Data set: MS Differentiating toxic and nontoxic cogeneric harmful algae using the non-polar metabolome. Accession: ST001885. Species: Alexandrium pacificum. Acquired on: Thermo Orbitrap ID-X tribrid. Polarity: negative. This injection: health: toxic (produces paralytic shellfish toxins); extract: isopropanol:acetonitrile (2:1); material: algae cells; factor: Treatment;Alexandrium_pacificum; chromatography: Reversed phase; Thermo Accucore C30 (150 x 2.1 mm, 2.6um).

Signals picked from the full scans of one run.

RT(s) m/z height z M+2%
131 793.547 2.7e5 - -
131 505.312 2.2e5 - -
132 991.528 9.8e5 1 -
132 667.168 9.1e5 1 -
132 503.315 7.1e5 - -
132 989.512 5.6e5 1 -
132 539.233 4.1e5 - -
132 439.274 3.2e5 - -
132 909.409 6.1e5 1 -
132 1262.384 5.8e5 - -
132 1726.068 3.9e5 1 -
132 487.320 3.4e5 - -
132 367.264 3.2e5 - -
133 301.217 6.5e5 - -
133 767.426 4.3e5 - -
133 847.452 3.8e5 1 -
133 344.080 3.4e5 - -
133 755.426 3.1e5 - -
133 956.516 2.5e5 - -
133 560.380 2.4e5 - -
133 881.449 8.0e5 1 -
133 401.143 4.1e5 - -
133 174.827 3.2e5 - -
133 311.259 2.0e5 - -
134 499.401 9.4e5 - -
134 172.832 6.3e5 - -
134 174.829 5.8e5 - -
134 708.887 5.3e5 - -
134 759.445 4.8e5 - -
134 427.380 4.4e5 - -
134 533.317 3.9e5 - -
134 622.440 2.0e5 - -
134 1415.785 2.0e5 - -
134 865.605 1.6e5 - -
134 816.512 8.6e5 - -
134 365.236 6.7e5 - -
134 1756.115 4.6e5 1 45
134 853.478 4.5e5 - -
134 658.372 4.2e5 - -
134 1710.109 4.1e5 1 -
134 655.388 3.1e5 - -
134 785.461 3.1e5 - -
134 567.299 3.0e5 - -
134 471.406 2.4e5 - -
134 657.404 2.3e5 - -
134 1432.810 2.3e5 - -
134 545.363 2.2e5 - -
135 912.935 1.0e6 - -
135 782.439 4.4e5 - -
135 825.444 4.0e5 - -
135 713.521 3.1e5 - -
135 885.467 2.8e5 - -
135 435.348 2.4e5 - -
135 915.515 2.4e5 - -
135 703.145 9.9e5 1 43
135 277.218 6.2e5 - -
135 797.472 3.3e5 - -
135 503.352 3.1e5 - -
135 557.442 2.5e5 - -
135 641.372 2.3e5 - -
135 865.569 1.7e5 - -
136 720.490 9.1e5 1 -
136 547.332 7.5e5 - -
136 685.398 5.7e5 - -
136 544.296 5.6e5 - -
136 420.289 5.6e5 - -
136 367.322 4.3e5 - -
136 641.406 4.2e5 - -
136 882.574 4.1e5 1 -
136 625.341 4.0e5 - -
136 341.306 3.0e5 - -
136 769.454 2.1e5 - -
137 629.322 8.9e5 - -
137 667.409 8.6e5 2 -
137 631.319 3.0e5 - -
137 723.417 2.9e5 - -
137 505.391 2.8e5 - -
137 384.312 4.4e5 - -
137 285.244 4.0e5 - -
137 1335.827 3.6e5 - -
137 325.275 3.1e5 - -
138 524.360 3.0e5 - -
138 655.479 8.8e5 1 -
138 827.459 8.5e5 1 -
138 669.494 8.0e5 1 -
138 535.402 7.7e5 1 -
138 599.452 5.8e5 - -
138 471.333 5.1e5 - -
138 1017.543 4.9e5 - -
138 593.346 3.8e5 - -
138 409.263 3.2e5 - -
138 823.558 3.1e5 - -
138 867.584 2.9e5 - -
138 708.514 2.9e5 - -
138 752.540 2.9e5 - -
138 782.551 2.6e5 - -
138 839.553 2.6e5 - -
138 691.479 2.5e5 - -
138 643.479 2.4e5 - -
138 785.542 2.2e5 - -
138 782.587 2.2e5 - -
138 825.537 1.9e5 - -
139 667.479 1.1e6 - -
139 655.338 9.6e5 - -
139 568.429 8.7e5 - -
139 829.475 7.9e5 - -
139 679.479 7.1e5 - -
139 723.505 6.9e5 1 -
139 343.285 6.9e5 - -
139 549.417 5.9e5 - -
139 425.306 5.7e5 - -
139 563.431 5.5e5 1 -
139 643.421 4.9e5 - -
139 697.526 4.8e5 - -
139 605.442 4.6e5 - -
139 447.297 4.5e5 - -
139 531.383 3.7e5 - -
139 769.547 3.7e5 - -
139 698.493 3.7e5 - -
139 699.505 3.6e5 - -
139 811.558 3.5e5 - -
139 751.443 3.5e5 - -
139 685.526 3.2e5 - -
139 777.552 3.0e5 - -
139 482.430 3.0e5 - -
139 619.457 2.8e5 - -
139 705.495 2.8e5 - -
139 851.590 2.7e5 - -
139 379.322 2.7e5 - -
139 571.457 2.6e5 - -
139 385.296 2.5e5 - -
139 909.631 2.4e5 - -
139 647.489 2.3e5 - -
139 652.451 2.1e5 - -
139 1019.559 9.5e5 - -
139 871.486 8.8e5 - -
139 877.499 7.2e5 1 -
139 757.435 6.4e5 1 -
139 962.932 5.6e5 - -
139 862.471 4.9e5 - -
139 508.410 4.8e5 - -
139 907.510 4.4e5 - -
139 657.336 4.1e5 - -
139 591.357 3.8e5 - -
139 733.392 3.8e5 - -
139 738.524 3.5e5 - -
139 783.563 3.4e5 - -
139 754.519 3.2e5 - -
139 694.498 3.1e5 - -
139 766.556 3.1e5 - -
139 696.451 2.7e5 - -
139 517.368 2.4e5 - -
139 733.526 2.1e5 - -
139 827.553 1.7e5 - -
140 383.353 6.5e5 - -
140 781.436 6.0e5 - -
140 767.462 5.5e5 - -
140 866.482 3.8e5 - -
140 777.447 3.0e5 - -
140 170.833 6.7e5 - -
140 715.905 4.9e5 - -
141 231.932 4.7e5 - -
141 172.830 3.9e5 - -
141 894.541 5.7e5 - -
142 539.306 5.2e5 - -
142 489.372 3.9e5 - -
142 890.564 2.4e5 - -
143 441.395 6.6e5 - -
143 556.429 4.2e5 - -
143 891.508 3.4e5 - -
143 853.477 1.0e6 1 -
143 463.380 9.5e5 - -
143 969.504 8.3e5 1 -
143 349.241 7.9e5 - -
143 640.487 7.5e5 - -
143 497.349 6.8e5 - -
143 696.514 6.2e5 - -
143 598.327 6.1e5 - -
143 781.547 5.3e5 - -
143 872.490 5.0e5 - -
143 765.446 4.8e5 - -
143 421.275 4.7e5 - -
143 429.286 4.2e5 - -
143 553.483 4.1e5 - -
143 341.269 2.9e5 - -
143 607.385 2.5e5 - -
144 808.455 9.2e5 - -
144 327.290 6.6e5 - -
144 842.491 6.2e5 - -
144 624.456 5.7e5 - -
144 455.302 5.3e5 - -
144 633.473 4.6e5 - -
144 755.532 3.8e5 - -
144 487.357 3.8e5 - -
144 767.441 3.7e5 - -
144 513.453 3.3e5 - -
144 457.318 9.9e5 - -
144 709.526 9.4e5 1 -
144 723.542 8.7e5 1 -
144 697.526 7.9e5 1 -
